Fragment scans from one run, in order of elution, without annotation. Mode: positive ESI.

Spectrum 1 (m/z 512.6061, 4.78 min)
#m/e, Abundance
185.1297, 31
199.1806, 329
200.1828, 34
215.1400, 60
227.1757, 993
228.1791, 162
229.1832, 28
284.1969, 52
286.1767, 49
298.2126, 999
299.2159, 270
300.2179, 37
327.2542, 26
369.2861, 104
397.2810, 98
476.2423, 32
479.2578, 32
493.2530, 31

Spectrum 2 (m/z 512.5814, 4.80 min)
#m/e, Abundance
185.1286, 31
199.1809, 300
200.1825, 57
213.1235, 39
215.1402, 72
216.1420, 28
227.1755, 609
228.1788, 131
284.1966, 28
298.2121, 999
299.2158, 129
312.1938, 31
369.2853, 94
393.2015, 31
397.2817, 74
398.2814, 44
426.2442, 30
451.2337, 32

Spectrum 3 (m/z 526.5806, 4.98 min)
#m/e, Abundance
191.1187, 319
199.1088, 189
201.0873, 160
219.1125, 199
227.1032, 752
242.1866, 234
249.1233, 177
277.1179, 256
347.1916, 380
372.6988, 185
374.1705, 829
375.1738, 155
417.2238, 999
417.7249, 471
418.2294, 200
459.2583, 234
460.2760, 152
518.2946, 138

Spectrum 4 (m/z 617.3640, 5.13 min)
#m/e, Abundance
169.0987, 109
219.1500, 186
233.1297, 116
247.1436, 369
248.1500, 96
258.1443, 999
259.1474, 91
360.2277, 89
368.1617, 73
371.2278, 85
429.2349, 302
429.7404, 123
465.2158, 136
508.2206, 67
548.2767, 72
572.3422, 103
609.8316, 61
617.3648, 79

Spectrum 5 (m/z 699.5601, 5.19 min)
#m/e, Abundance
185.1273, 102
199.1088, 115
356.1442, 194
467.7361, 153
518.2335, 139
527.2724, 121
536.2755, 738
536.7759, 374
537.2758, 147
541.2692, 102
598.2865, 168
598.7866, 133
607.2954, 999
607.7967, 606
608.3011, 313
608.7986, 131
609.8077, 367
610.3105, 102

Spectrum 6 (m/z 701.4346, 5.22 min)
#m/e, Abundance
185.1295, 125
227.1038, 167
356.1440, 177
417.2104, 117
455.2120, 121
479.7330, 114
536.2752, 999
536.7756, 527
537.2795, 212
572.3433, 119
598.7816, 119
607.2958, 826
607.7969, 697
608.2985, 264
609.8082, 356
610.3092, 183
699.3550, 157
699.8572, 178

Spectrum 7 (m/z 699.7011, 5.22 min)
#m/e, Abundance
199.1083, 96
356.1435, 358
455.2112, 145
467.7361, 94
468.2318, 126
518.2371, 96
527.2688, 158
536.2743, 999
536.7769, 504
537.2779, 164
598.2899, 113
598.7827, 175
599.2908, 135
607.2949, 886
607.7952, 682
608.3027, 180
609.8091, 419
610.3120, 216

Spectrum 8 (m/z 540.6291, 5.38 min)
#m/e, Abundance
185.1651, 259
199.1448, 52
199.1810, 70
213.1603, 999
214.1648, 72
215.1381, 44
227.1759, 333
228.1767, 46
229.1554, 251
230.1573, 50
267.2069, 48
281.2222, 49
312.2283, 769
313.2319, 227
326.2439, 244
397.3189, 62
425.3125, 71
426.3140, 48

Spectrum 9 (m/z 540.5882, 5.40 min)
#m/e, Abundance
185.1649, 256
186.1684, 36
199.1449, 43
199.1809, 75
200.1852, 32
213.1602, 999
214.1639, 97
215.1385, 48
227.1754, 335
228.1792, 62
229.1552, 187
267.2057, 59
312.2277, 694
313.2317, 131
326.2438, 256
327.2466, 51
397.3162, 84
425.3112, 94

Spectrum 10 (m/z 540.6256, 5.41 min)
#m/e, Abundance
185.1653, 268
186.1699, 43
199.1442, 93
199.1811, 112
213.1603, 999
214.1639, 150
215.1400, 51
227.1758, 544
228.1789, 63
229.1559, 187
267.2064, 48
281.2216, 58
312.2278, 715
313.2313, 163
326.2436, 331
327.2480, 65
397.3178, 89
425.3128, 95

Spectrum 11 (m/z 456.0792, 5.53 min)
#m/e, Abundance
199.1811, 711
200.1837, 141
213.1600, 59
226.1156, 27
227.1759, 999
228.1777, 127
229.1550, 267
230.1581, 48
231.1711, 132
232.1759, 29
245.1871, 34
340.2619, 43
352.2183, 37

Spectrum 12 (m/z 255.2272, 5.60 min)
#m/e, Abundance
171.0812, 70
181.0653, 282
184.0540, 35
197.0598, 43
198.0671, 59
199.0760, 999
200.0795, 151
209.0617, 48
210.0681, 60
226.0632, 45
227.0708, 922
228.0744, 119
237.0550, 447
238.0585, 55

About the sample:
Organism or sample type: Sorangium cellulosum
Acquired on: maXis 4G
Study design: Method development for SPL-MS2, a data acquisition approach for LC-MS2 of myxobacterial extracts, compared with standard auto-MS2. Two Sorangium cellulosum strains were grown in several media, and extracts pooled from three biological replicates were measured in technical triplicate, together with medium blanks.
Medium: A medium
Method: SPL-MS2
Strain: So ce38
Extract: culture extract
Study: Sorangium cellulosum So ce38 and So ceGT47, various media, auto-MS2 and SPL-MS2
